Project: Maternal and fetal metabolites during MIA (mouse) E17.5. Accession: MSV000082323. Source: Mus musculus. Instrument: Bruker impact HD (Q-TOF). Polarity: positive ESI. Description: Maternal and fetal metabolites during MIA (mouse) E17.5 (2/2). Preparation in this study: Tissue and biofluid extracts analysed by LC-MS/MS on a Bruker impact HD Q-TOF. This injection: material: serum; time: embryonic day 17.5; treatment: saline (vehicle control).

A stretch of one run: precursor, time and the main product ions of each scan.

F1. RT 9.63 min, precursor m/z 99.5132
mass/charge  Rel. Int.
=========================
82.070       26
88.000       23
92.124       15
97.010       100

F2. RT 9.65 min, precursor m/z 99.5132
mass/charge  Rel. Int.
=========================
78.997       21
88.004       41
97.009       100
98.007       24

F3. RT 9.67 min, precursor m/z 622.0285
mass/charge  Rel. Int.
=========================
87.035       14
120.996      9
245.938      20
269.943      7
285.131      7
336.953      9
351.406      8
412.002      8
413.800      10
424.449      9
456.006      8
478.000      11
561.049      7
618.381      17
618.900      8
619.345      17
619.389      16
622.029      100

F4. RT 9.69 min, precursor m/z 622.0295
mass/charge  Rel. Int.
=========================
117.093      7
125.992      7
190.904      10
245.064      8
248.914      8
319.025      7
327.187      7
440.741      11
450.082      7
538.663      9
555.658      7
568.479      8
618.417      31
618.890      9
619.336      12
619.376      26
620.372      25
622.030      100

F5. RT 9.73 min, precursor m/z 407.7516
mass/charge  Rel. Int.
=========================
86.097       43
124.996      19
163.015      26
184.069      28
185.080      16
191.003      21
203.024      25
205.022      40
302.032      16
334.171      32
337.162      100
338.168      17
339.170      27
352.186      19
362.713      19
405.122      17
405.169      29
407.753      22

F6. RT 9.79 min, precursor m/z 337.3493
mass/charge  Rel. Int.
=========================
81.069       11
113.134      7
125.003      7
144.102      9
145.101      8
169.105      8
170.078      8
208.917      13
211.211      9
249.180      6
256.916      5
321.313      7
326.874      8
337.345      100

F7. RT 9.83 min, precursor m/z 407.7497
mass/charge  Rel. Int.
=========================
86.098       20
124.994      17
143.992      13
184.074      29
185.039      16
189.005      17
199.028      14
204.079      17
209.070      17
210.060      16
225.042      29
241.052      13
337.167      100
339.153      20
339.176      25
340.165      32
405.184      17
407.751      38

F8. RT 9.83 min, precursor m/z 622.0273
mass/charge  Rel. Int.
=========================
140.903      8
254.964      9
274.940      15
354.960      8
372.954      9
384.743      8
451.834      9
477.970      9
502.318      8
515.324      8
548.056      13
561.984      8
575.138      11
578.232      9
582.107      9
618.911      9
619.363      28
622.032      100

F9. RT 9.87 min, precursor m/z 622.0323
mass/charge  Rel. Int.
=========================
80.952       10
87.041       9
129.051      7
202.881      8
211.998      8
239.989      7
245.940      11
285.946      9
310.324      8
336.727      7
384.764      7
394.804      7
412.668      10
519.622      9
530.696      8
532.670      9
619.375      32
622.025      100

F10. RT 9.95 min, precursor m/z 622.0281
mass/charge  Rel. Int.
=========================
101.099      7
184.048      5
204.149      7
228.918      5
228.977      5
229.922      4
274.927      5
280.758      6
291.942      6
333.944      5
398.721      4
445.149      4
477.984      9
494.005      5
523.389      4
619.376      32
620.371      7
622.035      100

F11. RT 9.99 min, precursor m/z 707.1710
mass/charge  Rel. Int.
=========================
87.045       12
117.092      13
175.133      14
223.068      9
225.048      9
226.042      9
247.167      5
297.087      11
355.041      7
355.069      12
358.053      7
359.028      6
371.106      6
372.100      7
447.121      6
568.637      6
705.186      6
707.169      100

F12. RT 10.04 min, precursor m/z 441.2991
mass/charge  Rel. Int.
=========================
80.947       5
87.061       5
163.018      6
184.076      5
192.965      10
198.021      5
218.082      6
228.063      7
246.958      6
281.059      5
284.757      8
287.105      5
315.167      12
377.855      5
421.763      5
438.863      6
439.255      7
441.299      100

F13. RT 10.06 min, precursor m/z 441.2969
mass/charge  Rel. Int.
=========================
102.093      5
162.907      11
174.991      6
175.077      7
177.083      6
184.071      5
337.156      8
337.179      6
362.146      5
373.188      5
399.184      7
400.151      7
407.919      6
413.708      6
439.233      6
439.333      5
439.377      5
441.297      100

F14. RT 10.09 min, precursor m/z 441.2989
mass/charge  Rel. Int.
=========================
184.074      8
185.049      6
189.014      8
203.023      6
203.057      10
213.055      11
229.143      8
235.214      6
311.290      6
312.855      7
337.168      15
350.108      7
422.799      11
423.272      8
436.870      9
439.262      7
439.394      7
441.301      100

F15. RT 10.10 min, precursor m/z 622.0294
mass/charge  Rel. Int.
=========================
90.973       11
167.997      14
282.282      12
284.830      13
290.924      14
331.971      19
393.966      16
415.975      12
465.344      16
477.994      12
530.046      14
537.644      15
540.006      18
618.368      22
619.326      18
619.364      93
620.368      30
622.033      100

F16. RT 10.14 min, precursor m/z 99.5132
mass/charge  Rel. Int.
=========================
79.001       49
88.003       100
97.010       81
98.009       44

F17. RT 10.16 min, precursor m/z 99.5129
mass/charge  Rel. Int.
=========================
74.939       11
80.093       24
88.006       100
97.011       98
98.007       16

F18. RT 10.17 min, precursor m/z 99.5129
mass/charge  Rel. Int.
=========================
76.933       9
88.006       100
92.948       12
97.010       47

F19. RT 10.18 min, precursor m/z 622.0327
mass/charge  Rel. Int.
=========================
87.044       6
129.052      8
140.071      6
184.079      8
233.153      6
245.937      6
317.928      6
353.204      6
353.956      6
415.979      9
422.724      7
453.724      7
494.008      7
540.019      11
618.840      6
619.362      18
620.368      8
622.029      100

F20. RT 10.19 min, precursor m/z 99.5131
mass/charge  Rel. Int.
=========================
88.004       21
97.010       100
98.008       22
99.511       96

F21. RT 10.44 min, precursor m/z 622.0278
mass/charge  Rel. Int.
=========================
184.892      11
239.951      9
269.939      16
287.951      11
289.967      11
290.940      10
292.953      13
307.966      9
393.975      11
455.988      15
457.323      9
477.939      11
497.697      10
538.764      14
572.976      10
619.361      56
620.370      16
622.029      100

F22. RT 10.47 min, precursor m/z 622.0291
mass/charge  Rel. Int.
=========================
175.126      7
198.087      10
284.820      9
291.092      7
292.915      8
294.950      8
393.149      7
427.710      7
447.707      8
452.740      8
540.004      9
573.348      7
618.137      6
619.316      6
619.368      35
620.136      8
620.381      13
622.027      100

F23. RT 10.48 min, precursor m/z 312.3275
mass/charge  Rel. Int.
=========================
111.115      7
184.869      7
184.891      5
218.913      6
251.179      5
268.291      8
270.295      13
312.328      100

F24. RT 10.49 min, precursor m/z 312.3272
mass/charge  Rel. Int.
=========================
82.941       6
238.119      10
255.010      11
266.119      10
270.242      8
279.232      12
280.295      7
289.840      8
310.036      9
312.326      100

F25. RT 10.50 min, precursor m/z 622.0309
mass/charge  Rel. Int.
=========================
184.075      11
190.907      16
267.941      9
284.813      15
285.816      13
290.927      10
331.941      10
353.805      10
507.717      10
527.666      10
532.333      11
540.010      13
573.365      10
575.111      12
593.463      15
619.362      65
620.326      13
622.025      100

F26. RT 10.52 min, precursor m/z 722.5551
mass/charge  Rel. Int.
=========================
87.045       2
124.999      3
140.958      3
184.073      11
184.886      2
362.800      3
533.686      3
538.513      3
640.982      2
719.266      3
719.491      7
719.602      3
719.995      10
720.425      3
720.474      6
720.542      4
720.977      3
722.553      100

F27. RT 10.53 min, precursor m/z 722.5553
mass/charge  Rel. Int.
=========================
113.060      3
140.067      5
184.074      16
190.902      4
203.133      3
268.832      3
367.905      3
533.314      3
557.533      3
583.486      3
595.584      3
698.596      3
717.705      3
719.197      3
720.455      4
720.552      3
721.006      3
722.555      100

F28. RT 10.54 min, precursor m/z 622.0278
mass/charge  Rel. Int.
=========================
162.910      8
190.904      16
238.972      8
273.943      9
291.942      8
298.151      8
331.951      10
395.975      9
457.980      8
477.989      7
533.486      8
539.782      8
541.005      9
546.125      8
619.095      7
619.372      42
620.372      27
622.024      100

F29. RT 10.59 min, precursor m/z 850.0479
mass/charge  Rel. Int.
=========================
80.947       14
184.074      100
335.721      10
463.367      8
543.971      8
563.969      13
603.543      9
604.535      8
786.035      8
786.501      10
807.998      97
809.009      13
810.032      9
845.599      10
846.103      18
846.546      8
846.590      9
850.044      33

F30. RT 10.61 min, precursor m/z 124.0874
mass/charge  Rel. Int.
=========================
116.976      5
124.088      100

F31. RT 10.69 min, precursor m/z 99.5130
mass/charge  Rel. Int.
=========================
88.007       9
97.010       30
98.003       11
99.512       100

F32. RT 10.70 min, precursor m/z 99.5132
mass/charge  Rel. Int.
=========================
78.999       15
79.035       24
79.988       15
88.003       31
97.009       100
98.005       19

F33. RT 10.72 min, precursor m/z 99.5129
mass/charge  Rel. Int.
=========================
88.005       18
90.504       16
97.010       100
98.008       18
99.513       90

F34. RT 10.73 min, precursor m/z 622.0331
mass/charge  Rel. Int.
=========================
93.071       7
181.959      7
227.931      8
247.894      9
284.820      16
292.921      7
346.981      8
349.974      8
393.998      15
412.986      12
455.830      7
540.010      9
573.352      11
574.696      7
619.290      9
619.365      49
620.370      18
622.027      100

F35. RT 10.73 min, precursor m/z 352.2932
mass/charge  Rel. Int.
=========================
85.102       6
103.073      8
104.104      9
154.998      10
184.076      100
185.083      22
227.009      10
264.269      93
265.285      12
282.101      7
289.839      8
343.290      24
343.783      9
350.311      8

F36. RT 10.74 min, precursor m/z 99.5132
mass/charge  Rel. Int.
=========================
89.505       32
99.512       100

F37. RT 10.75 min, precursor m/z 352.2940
mass/charge  Rel. Int.
=========================
81.067       6
82.946       7
86.096       13
99.082       5
124.997      8
127.152      7
184.074      100
184.143      5
185.082      7
256.268      9
257.249      6
264.231      8
264.269      81
265.267      6
274.989      4
343.286      19
343.787      10
344.297      18

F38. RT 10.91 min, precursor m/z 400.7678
mass/charge  Rel. Int.
=========================
184.073      89
190.907      20
234.041      14
239.952      16
264.273      19
265.970      15
284.817      23
367.159      14
371.249      24
371.759      17
372.741      18
380.247      19
381.251      18
389.259      100
389.761      73
390.208      14
390.260      28
390.754      31

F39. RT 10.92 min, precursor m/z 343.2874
mass/charge  Rel. Int.
=========================
82.068       13
145.026      22
162.908      14
184.074      100
185.083      12
192.182      12
218.911      15
256.264      18
263.978      15
264.269      96
265.273      12
284.811      20
310.809      12
339.254      15
341.195      25
341.237      42
341.265      28
343.283      36

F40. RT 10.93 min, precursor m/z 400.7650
mass/charge  Rel. Int.
=========================
117.038      15
184.075      77
186.965      13
264.275      20
270.019      13
294.155      13
312.065      13
322.167      13
362.177      13
371.248      18
372.001      14
380.250      36
389.258      100
389.754      33
390.252      34
391.774      20
392.251      13
399.229      22

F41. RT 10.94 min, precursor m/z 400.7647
mass/charge  Rel. Int.
=========================
80.949       13
166.999      14
181.054      14
184.078      51
251.127      12
282.134      12
357.804      14
358.210      13
372.251      25
380.259      16
389.257      100
389.752      32
390.258      22
390.747      30
391.260      19
391.766      12
398.266      18
399.236      14

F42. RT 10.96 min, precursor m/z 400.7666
mass/charge  Rel. Int.
=========================
110.031      14
117.963      15
184.074      100
201.047      14
202.168      14
294.155      14
295.144      19
373.410      16
380.251      36
380.760      18
381.728      16
389.259      89
389.765      27
390.256      18
390.763      24
398.253      15
398.437      14
400.766      22

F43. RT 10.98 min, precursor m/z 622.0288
mass/charge  Rel. Int.
=========================
80.948       6
118.093      5
175.135      5
241.120      10
269.932      9
270.916      6
299.007      5
315.293      5
383.108      6
423.766      8
557.958      6
564.556      5
573.367      9
589.882      5
609.848      5
619.366      54
620.368      25
622.029      100

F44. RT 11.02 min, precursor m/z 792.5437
mass/charge  Rel. Int.
=========================
86.097       3
87.046       6
91.053       3
125.002      4
157.103      4
184.074      47
185.079      5
186.079      4
339.290      12
354.287      8
649.429      4
649.521      100
650.523      43
651.529      11
789.549      4
789.580      4
790.538      71
792.546      16

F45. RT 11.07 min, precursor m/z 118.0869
mass/charge  Rel. Int.
=========================
94.941       4
118.088      100

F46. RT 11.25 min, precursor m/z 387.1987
mass/charge  Rel. Int.
=========================
97.102       9
169.099      9
216.935      7
217.077      6
218.035      8
218.080      14
228.891      6
233.937      8
247.246      6
284.809      5
321.209      11
329.122      8
339.347      12
346.024      6
363.780      6
385.256      59
385.304      9
387.198      100

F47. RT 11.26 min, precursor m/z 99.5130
mass/charge  Rel. Int.
=========================
74.932       14
88.006       13
96.957       10
97.009       100

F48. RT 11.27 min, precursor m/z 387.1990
mass/charge  Rel. Int.
=========================
80.938       18
82.945       11
107.969      10
198.882      12
204.897      13
205.010      10
247.062      10
255.123      7
278.986      13
284.816      10
299.149      10
320.872      12
341.202      17
360.734      14
361.815      10
385.262      58
385.303      43
387.203      100

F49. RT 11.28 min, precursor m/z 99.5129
mass/charge  Rel. Int.
=========================
88.006       20
89.007       19
97.010       100
97.136       14
98.008       11

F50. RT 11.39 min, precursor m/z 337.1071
mass/charge  Rel. Int.
=========================
111.118      8
121.061      15
185.060      12
185.189      17
195.140      5
218.001      9
277.208      11
288.878      9
289.253      11
311.965      16
312.767      8
317.143      12
321.255      11
335.186      11
335.219      12
337.102      100

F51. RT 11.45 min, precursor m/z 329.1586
mass/charge  Rel. Int.
=========================
107.967      10
158.010      9
162.909      11
190.892      11
192.879      13
205.968      10
235.901      11
245.882      19
248.903      9
251.902      11
258.889      15
263.890      52
281.902      17
283.125      10
283.901      10
286.907      19
291.276      14
329.163      100

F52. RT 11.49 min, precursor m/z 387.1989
mass/charge  Rel. Int.
=========================
113.063      9
122.088      7
144.019      9
190.881      10
213.067      13
247.106      8
248.178      8
259.137      8
302.832      8
339.349      12
341.187      9
355.232      15
384.292      8
385.056      7
385.123      10
385.256      62
385.316      11
387.199      100

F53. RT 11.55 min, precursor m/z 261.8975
mass/charge  Rel. Int.
=========================
80.949       65
116.971      43
180.880      100
184.888      54
187.114      46
188.070      57
194.014      54
200.067      57
200.093      70
218.122      70
228.881      43
235.882      62
256.888      65

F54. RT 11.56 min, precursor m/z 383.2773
mass/charge  Rel. Int.
=========================
101.071      12
156.139      11
164.063      10
185.070      11
190.139      17
216.929      6
222.126      10
229.037      8
242.871      11
310.145      11
334.797      8
338.347      17
341.194      7
375.958      11
379.840      7
381.184      10
381.249      9
383.281      100

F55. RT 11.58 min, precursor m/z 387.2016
mass/charge  Rel. Int.
=========================
80.947       16
99.048       9
143.129      7
147.059      6
178.999      6
184.890      7
190.906      13
259.251      9
263.144      10
290.925      10
311.046      6
320.917      6
339.336      7
341.193      11
359.808      7
385.168      17
385.256      41
387.199      100

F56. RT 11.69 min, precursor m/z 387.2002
mass/charge  Rel. Int.
=========================
128.111      10
182.893      7
190.955      8
214.780      9
218.927      7
240.914      8
242.850      10
248.898      9
263.895      10
283.162      7
321.300      8
335.786      9
340.366      11
341.189      12
385.189      8
385.251      37
385.295      12
387.201      100

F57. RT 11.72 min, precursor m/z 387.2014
mass/charge  Rel. Int.
=========================
80.947       15
90.979       8
117.934      12
132.980      10
154.999      7
176.950      7
192.988      8
194.148      6
218.839      5
241.087      6
277.123      10
301.159      6
339.350      10
342.201      7
342.996      6
385.257      48
385.290      22
387.196      100

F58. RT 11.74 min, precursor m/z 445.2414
mass/charge  Rel. Int.
=========================
140.989      8
143.007      8
143.982      7
181.016      8
184.070      14
184.890      9
207.020      8
213.015      8
214.964      8
221.012      8
227.954      7
229.023      8
274.882      8
289.104      8
374.736      7
404.724      8
443.330      26
445.246      100

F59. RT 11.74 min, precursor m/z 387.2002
mass/charge  Rel. Int.
=========================
80.947       9
133.098      6
151.940      6
179.988      7
197.036      7
200.850      8
218.856      9
322.807      7
339.355      13
341.200      12
342.201      6
344.812      8
360.125      6
377.958      7
380.663      7
384.711      7
385.255      45
387.198      100

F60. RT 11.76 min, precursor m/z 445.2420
mass/charge  Rel. Int.
=========================
80.056       63
80.939       66
112.122      76
162.970      66
184.080      78
189.001      88
231.020      66
248.106      71
276.881      68
277.933      66
315.103      80
335.188      73
341.194      85
343.758      66
399.234      100
405.716      85
442.928      78
443.238      68

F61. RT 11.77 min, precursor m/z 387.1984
mass/charge  Rel. Int.
=========================
80.947       4
160.130      8
170.994      4
174.953      6
184.887      6
184.986      5
217.075      5
227.020      6
233.900      5
300.803      4
320.837      6
341.195      14
342.193      5
385.155      5
385.210      7
385.254      37
385.408      8
387.199      100

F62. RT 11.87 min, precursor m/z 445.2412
mass/charge  Rel. Int.
=========================
80.946       15
125.976      9
141.051      11
184.060      10
189.009      19
242.851      45
259.081      9
284.807      14
341.184      19
353.222      10
365.014      10
397.752      11
399.243      15
403.107      10
407.260      17
443.297      12
443.335      29
445.236      100

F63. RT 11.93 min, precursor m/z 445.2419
mass/charge  Rel. Int.
=========================
125.000      10
160.914      8
163.015      8
167.000      10
208.891      9
236.994      8
239.028      9
245.116      8
278.180      8
278.828      9
283.156      8
397.712      8
399.213      11
401.250      8
418.733      8
443.188      10
443.330      48
445.240      100

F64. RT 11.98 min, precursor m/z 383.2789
mass/charge  Rel. Int.
=========================
87.046       18
190.168      13
213.080      7
216.895      9
216.920      7
228.936      10
248.001      15
254.253      18
289.278      12
315.186      15
323.035      8
323.274      11
338.322      13
338.340      10
339.349      16
341.188      13
381.201      16
383.276      100

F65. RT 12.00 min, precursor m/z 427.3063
mass/charge  Rel. Int.
=========================
135.011      10
149.024      8
150.978      9
158.986      8
162.050      10
165.096      10
189.182      10
190.904      10
208.891      8
298.115      9
339.160      10
355.810      8
359.113      7
425.207      13
425.284      13
425.369      7
425.442      11
427.308      100

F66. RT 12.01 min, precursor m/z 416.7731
mass/charge  Rel. Int.
=========================
80.948       100
82.945       18
172.002      8
182.991      8
190.861      14
190.967      9
228.138      8
235.044      8
241.052      8
242.832      8
248.859      9
268.870      9
299.123      8
307.263      9
310.344      11
378.840      8
415.097      18
415.239      23

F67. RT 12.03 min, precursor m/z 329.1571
mass/charge  Rel. Int.
=========================
90.975       8
121.012      10
140.906      8
162.919      11
205.879      8
257.073      11
261.185      9
262.899      12
263.872      10
265.888      14
280.908      16
281.902      34
285.906      8
286.908      10
308.689      11
327.276      10
327.344      7
329.154      100

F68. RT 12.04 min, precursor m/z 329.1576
mass/charge  Rel. Int.
=========================
80.950       25
90.976       14
162.910      15
180.919      10
190.900      13
194.872      13
212.877      9
245.888      9
250.972      11
263.232      12
264.893      9
281.207      9
281.909      13
283.155      9
283.902      16
285.822      13
327.179      9
329.158      100

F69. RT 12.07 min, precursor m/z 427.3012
mass/charge  Rel. Int.
=========================
80.947       7
90.978       8
128.060      9
163.967      7
209.070      7
218.847      6
241.138      9
248.860      7
256.815      8
284.820      14
356.099      7
361.824      6
364.801      7
408.824      7
424.452      11
425.303      9
425.458      15
427.303      100

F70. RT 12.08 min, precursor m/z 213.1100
mass/charge  Rel. Int.
=========================
82.947       8
97.103       8
103.014      4
130.089      5
153.090      5
153.171      10
154.131      7
169.989      7
178.989      5
192.045      6
213.108      100

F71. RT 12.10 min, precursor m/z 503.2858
mass/charge  Rel. Int.
=========================
80.947       7
131.982      6
138.904      6
158.987      7
241.045      6
291.219      8
333.003      6
336.978      6
357.258      5
363.151      6
388.814      7
411.282      7
454.730      6
458.284      7
459.292      5
480.278      7
501.333      13
503.283      100

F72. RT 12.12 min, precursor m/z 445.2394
mass/charge  Rel. Int.
=========================
80.949       10
169.003      5
180.990      5
193.001      5
202.943      6
219.013      6
224.874      5
242.858      8
275.056      5
291.062      5
399.233      20
400.743      6
401.203      5
438.731      6
443.231      11
443.293      12
443.342      30
445.239      100

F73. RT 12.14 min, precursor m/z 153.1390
mass/charge  Rel. Int.
=========================
133.927      7
153.139      100

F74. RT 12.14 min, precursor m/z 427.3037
mass/charge  Rel. Int.
=========================
90.976       8
107.963      6
124.087      7
135.002      5
198.867      5
200.212      6
233.226      5
258.871      6
258.893      6
263.124      6
284.811      6
345.808      5
412.366      6
424.449      21
425.186      6
425.282      9
425.460      33
427.304      100
